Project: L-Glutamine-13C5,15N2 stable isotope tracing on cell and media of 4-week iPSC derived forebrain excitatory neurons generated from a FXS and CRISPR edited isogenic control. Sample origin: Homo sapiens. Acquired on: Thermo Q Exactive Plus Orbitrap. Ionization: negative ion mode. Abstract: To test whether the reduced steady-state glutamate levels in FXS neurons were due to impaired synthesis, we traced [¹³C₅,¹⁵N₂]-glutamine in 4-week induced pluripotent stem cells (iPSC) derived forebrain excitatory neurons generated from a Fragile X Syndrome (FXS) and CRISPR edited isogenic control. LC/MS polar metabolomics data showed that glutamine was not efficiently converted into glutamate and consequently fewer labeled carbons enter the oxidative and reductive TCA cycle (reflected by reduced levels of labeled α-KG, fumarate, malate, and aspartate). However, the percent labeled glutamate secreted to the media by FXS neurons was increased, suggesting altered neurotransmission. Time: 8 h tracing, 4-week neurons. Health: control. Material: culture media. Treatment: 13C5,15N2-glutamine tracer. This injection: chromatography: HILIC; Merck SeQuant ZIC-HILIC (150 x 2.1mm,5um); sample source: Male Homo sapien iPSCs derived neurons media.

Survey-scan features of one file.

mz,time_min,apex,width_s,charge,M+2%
203.093,15.19,8.8e5,89,-,-
151.061,15.19,8.7e5,72,-,-
97.003,15.19,8.7e5,24,-,-
135.067,15.19,8.7e5,89,-,-
127.050,15.19,8.7e5,72,-,-
241.084,15.19,8.6e5,16,-,-
213.089,15.19,8.5e5,89,-,-
112.039,15.19,8.3e5,73,-,-
169.051,15.19,8.0e5,89,-,-
100.039,15.19,8.0e5,92,-,-
106.040,15.31,4.3e7,9,-,-
83.024,15.31,1.3e7,89,-,-
82.028,15.31,4.4e6,90,1,-
81.044,15.31,3.0e6,89,-,-
98.023,15.31,2.9e6,92,-,-
111.019,15.31,2.2e6,73,-,-
97.039,15.31,1.9e6,89,-,-
113.034,15.31,1.4e6,89,-,-
137.046,15.31,9.2e5,72,-,-
98.035,15.31,9.1e5,67,-,-
104.024,15.31,8.7e5,66,-,-
154.061,15.31,8.1e5,72,-,-
99.019,15.33,2.2e6,72,-,-
111.055,15.33,1.4e6,89,-,-
214.073,15.50,1.7e6,72,1,-
151.050,15.50,1.2e6,72,-,-
185.083,15.50,1.0e6,89,-,-
160.062,15.50,9.7e5,89,-,-
212.094,15.50,8.9e5,89,-,-
172.051,15.50,8.7e5,72,-,-
138.030,15.57,1.5e6,72,-,-
140.045,15.57,1.3e6,73,-,-
134.071,15.76,1.0e6,90,-,-
106.040,15.91,4.3e7,7,-,-
107.035,15.91,2.0e7,30,-,-
90.008,15.91,4.3e6,72,-,-
178.061,15.91,1.6e6,72,-,-
158.046,15.91,1.4e6,73,-,-
89.013,15.91,1.4e6,66,-,-
94.029,15.91,1.2e6,89,-,-
110.024,15.91,9.9e5,89,-,-
118.004,15.91,9.8e5,66,-,-
156.056,15.91,9.6e5,89,-,-
226.073,15.91,7.9e5,15,1,-
86.023,15.93,1.8e6,91,-,-
114.018,15.93,9.7e5,89,-,-
119.060,15.93,8.1e5,89,-,-
133.051,15.96,4.3e6,89,-,-
175.062,15.96,3.9e6,89,-,-
186.078,15.96,2.7e6,89,-,-
188.057,15.96,1.5e6,72,-,-
190.073,15.96,1.4e6,89,-,-
228.089,15.96,1.3e6,63,-,-
183.067,15.96,1.1e6,72,-,-
196.062,15.96,1.0e6,72,-,-
204.089,15.96,9.7e5,89,-,-
225.089,15.96,8.5e5,66,-,-
255.100,15.96,8.4e5,36,-,-
139.050,15.98,1.5e6,72,-,-
176.046,15.98,1.1e6,72,-,-
203.057,15.98,1.0e6,72,-,-
174.078,15.98,9.4e5,72,-,-
142.040,15.98,9.1e5,89,-,-
217.073,15.98,8.4e5,72,-,-
191.093,15.98,8.1e5,88,-,-
177.041,15.98,7.9e5,89,-,-
105.045,16.00,4.3e6,47,-,-
123.019,16.00,1.7e6,72,-,-
199.062,16.00,1.0e6,72,-,-
149.035,16.00,9.7e5,89,-,-
232.084,16.00,8.1e5,66,-,-
190.062,16.00,8.0e5,72,-,-
134.035,16.03,6.4e6,47,-,-
96.008,16.03,1.5e6,72,-,-
194.905,16.32,1.1e6,17,-,-
91.029,16.37,1.1e6,9,-,-
